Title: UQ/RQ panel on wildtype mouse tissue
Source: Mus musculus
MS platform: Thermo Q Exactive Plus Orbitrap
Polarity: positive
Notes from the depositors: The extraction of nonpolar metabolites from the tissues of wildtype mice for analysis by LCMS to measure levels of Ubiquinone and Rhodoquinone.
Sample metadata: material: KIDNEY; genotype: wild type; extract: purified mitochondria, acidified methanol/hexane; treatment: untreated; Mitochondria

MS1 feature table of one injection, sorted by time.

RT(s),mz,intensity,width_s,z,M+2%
273,828.534,1.3e5,13,-,-
273,760.590,1.1e5,3,-,-
273,870.694,1.0e5,7,-,-
273,799.673,9.3e4,7,-,-
273,912.750,9.3e4,7,1,-
273,897.735,8.7e4,5,-,-
273,736.524,6.3e4,4,-,-
273,774.445,6.3e4,13,-,-
273,910.747,5.7e4,12,-,-
273,911.727,5.4e4,6,-,-
273,933.676,5.4e4,3,-,-
273,919.712,5.0e4,4,-,-
273,999.747,4.3e4,7,-,-
273,856.644,1.4e5,2,1,-
273,798.688,1.4e5,6,-,-
273,610.621,1.2e5,7,1,-
273,824.675,1.1e5,3,-,-
273,829.564,8.0e4,8,-,-
273,953.796,7.8e4,10,-,-
273,713.569,6.8e4,5,-,-
273,967.707,6.2e4,4,-,-
273,737.551,5.4e4,2,-,-
273,985.896,5.2e4,4,-,-
273,983.722,4.9e4,16,-,-
273,687.390,4.8e4,9,-,-
273,984.712,4.0e4,4,-,-
274,708.635,6.2e4,7,1,-
274,906.847,5.8e4,5,-,-
274,931.695,4.6e4,4,-,-
275,750.661,8.0e4,4,-,-
275,876.630,7.5e4,4,-,-
275,813.518,5.2e4,7,-,-
275,639.603,4.4e4,5,-,-
275,818.469,3.8e4,4,-,-
275,918.738,7.6e4,7,1,-
275,696.614,7.1e4,4,-,-
275,916.655,6.9e4,3,-,-
275,681.613,5.2e4,3,-,-
277,621.421,1.0e5,3,-,-
277,706.639,8.1e4,5,1,-
277,736.659,6.5e4,5,1,-
277,978.785,5.6e4,9,-,-
277,738.641,5.4e4,4,-,-
277,604.540,1.4e5,6,1,-
277,612.608,1.3e5,4,1,-
277,956.869,1.2e5,5,-,-
277,752.513,1.0e5,2,-,-
277,723.494,9.7e4,4,-,-
277,684.205,9.3e4,6,1,53
277,720.532,9.2e4,4,-,-
277,764.664,7.7e4,7,1,-
277,814.654,7.6e4,4,-,-
277,828.704,7.6e4,5,-,-
277,754.634,7.5e4,4,-,-
277,758.224,6.9e4,5,1,57
277,866.746,6.4e4,6,-,-
277,755.626,5.5e4,4,-,-
277,829.683,5.2e4,4,-,-
277,622.579,5.0e4,5,-,-
277,977.782,4.8e4,5,-,-
277,892.764,4.3e4,4,-,-
277,692.628,3.8e4,7,-,-
278,614.548,9.6e4,4,-,-
278,960.767,9.3e4,4,-,-
278,682.627,8.2e4,7,-,-
278,608.581,7.7e4,6,1,-
278,692.508,7.5e4,4,-,-
278,822.693,7.4e4,2,-,-
278,658.589,7.4e4,2,1,-
278,717.631,4.7e4,6,-,-
278,802.619,4.4e4,5,-,-
278,894.759,3.9e4,4,-,-
278,786.617,1.6e5,9,1,-
278,667.592,6.9e4,4,-,-
278,856.616,3.6e4,4,-,-
279,662.599,1.4e5,7,-,-
279,722.653,6.6e4,5,-,-
280,649.522,1.4e5,2,-,-
280,696.589,9.1e4,5,1,-
280,639.606,4.0e4,4,-,-
280,683.632,3.7e4,7,-,-
280,630.541,3.5e4,4,-,-
280,687.589,1.7e5,3,-,-
280,641.513,1.5e5,3,-,-
280,804.560,7.3e4,10,-,-
280,745.554,5.4e4,4,-,-
280,631.462,4.2e4,2,-,-
280,694.640,3.6e4,3,-,-
281,926.766,1.5e5,4,-,-
281,728.601,1.5e5,7,1,-
281,733.551,1.5e5,4,1,-
281,611.544,1.3e5,4,-,-
281,692.525,1.2e5,3,-,-
281,874.728,1.1e5,4,-,-
281,916.749,1.1e5,4,1,-
281,848.657,8.4e4,2,-,-
281,707.495,7.9e4,7,-,-
281,820.691,7.4e4,3,-,-
281,720.525,7.4e4,3,-,-
281,818.599,7.1e4,5,-,-
281,896.733,5.9e4,7,-,-
281,859.673,5.6e4,6,-,-
281,895.727,5.6e4,6,-,-
281,928.756,5.4e4,2,-,-
281,882.733,5.4e4,5,-,-
281,949.750,4.8e4,4,-,-
281,672.509,3.8e4,3,-,-
281,854.592,3.7e4,2,-,-
281,860.642,1.6e5,4,-,-
281,615.585,1.2e5,3,1,12
281,619.572,9.1e4,3,-,-
281,805.571,8.0e4,5,-,-
281,669.545,6.9e4,3,-,-
281,743.629,6.5e4,4,-,-
281,863.617,6.1e4,7,-,-
281,815.669,5.6e4,7,-,-
281,622.586,4.9e4,2,-,-
281,973.757,4.6e4,4,-,-
281,880.749,4.6e4,9,1,-
281,956.714,4.5e4,4,-,-
281,635.452,3.8e4,8,-,-
282,800.629,1.7e5,2,-,-
282,920.710,9.1e4,8,-,-
282,778.685,8.8e4,7,1,-
282,675.544,8.3e4,5,-,-
282,608.499,7.8e4,7,-,-
282,977.771,7.3e4,7,-,-
282,818.457,5.4e4,7,-,-
282,913.731,4.5e4,3,-,-
282,888.662,4.5e4,6,-,-
282,865.582,4.5e4,6,-,-
282,944.731,4.3e4,5,-,-
282,971.745,4.1e4,7,-,-
282,757.642,4.1e4,4,-,-
282,620.588,3.5e4,6,-,-
283,625.479,1.2e5,3,-,-
283,676.603,7.0e4,9,-,-
283,689.509,4.2e4,6,-,-
283,797.542,5.5e4,6,-,-
284,892.690,1.3e5,7,1,-
284,708.767,8.8e4,3,-,-
284,702.622,6.1e4,5,-,-
284,734.526,5.3e4,5,-,-
284,614.480,4.5e4,23,-,-
284,781.568,4.4e4,4,-,-
284,658.503,3.8e4,7,-,-
284,807.405,1.5e5,3,-,-
284,776.551,1.3e5,5,-,-
284,663.088,1.3e5,4,-,-
284,664.023,1.2e5,4,-,-
284,795.704,1.2e5,2,-,-
284,797.378,1.1e5,3,-,-
284,681.288,9.6e4,4,-,-
284,798.373,9.0e4,3,-,-
284,662.954,7.9e4,3,-,-
284,706.501,7.2e4,5,-,-
284,767.540,6.7e4,6,-,-
284,704.507,5.7e4,4,-,-
284,810.358,4.6e4,2,-,-
284,761.488,4.3e4,15,-,-
284,704.401,4.0e4,4,-,-
284,666.343,3.6e4,3,-,-
285,753.531,1.3e5,5,-,-
285,774.561,1.2e5,5,-,-
285,828.545,1.1e5,4,-,-
285,681.677,9.4e4,5,-,-
285,633.415,7.6e4,5,-,-
285,649.436,6.2e4,5,-,-
285,780.552,5.9e4,7,-,-
285,798.513,5.9e4,5,-,-
285,973.744,4.9e4,9,-,-
285,606.384,4.5e4,4,-,-
285,730.549,4.4e4,3,-,-
285,906.712,1.6e5,7,1,35
285,775.557,1.0e5,6,-,-
285,734.649,8.0e4,3,1,-
285,628.501,7.5e4,5,-,-
285,786.502,7.4e4,6,-,-
285,694.493,5.9e4,3,-,-
285,774.441,5.9e4,6,-,-
285,818.469,5.8e4,11,-,-
286,819.589,1.1e5,5,-,-
286,934.731,9.4e4,10,1,-
286,786.488,5.8e4,4,-,-
286,746.558,4.2e4,7,-,-
287,815.652,1.6e5,3,-,-
287,761.589,1.3e5,5,-,-
287,861.631,1.1e5,6,-,-
287,600.556,8.3e4,4,1,-
287,800.664,4.9e4,5,-,-
287,813.693,1.2e5,4,-,-
287,847.577,1.1e5,2,-,-
287,756.644,1.0e5,5,1,-
287,694.638,6.5e4,2,-,-
287,624.610,6.2e4,8,-,-
287,895.739,5.3e4,8,-,-
287,716.635,5.3e4,4,-,-
287,957.730,4.4e4,5,-,-
287,865.579,3.9e4,3,-,-
287,761.206,3.8e4,3,-,-
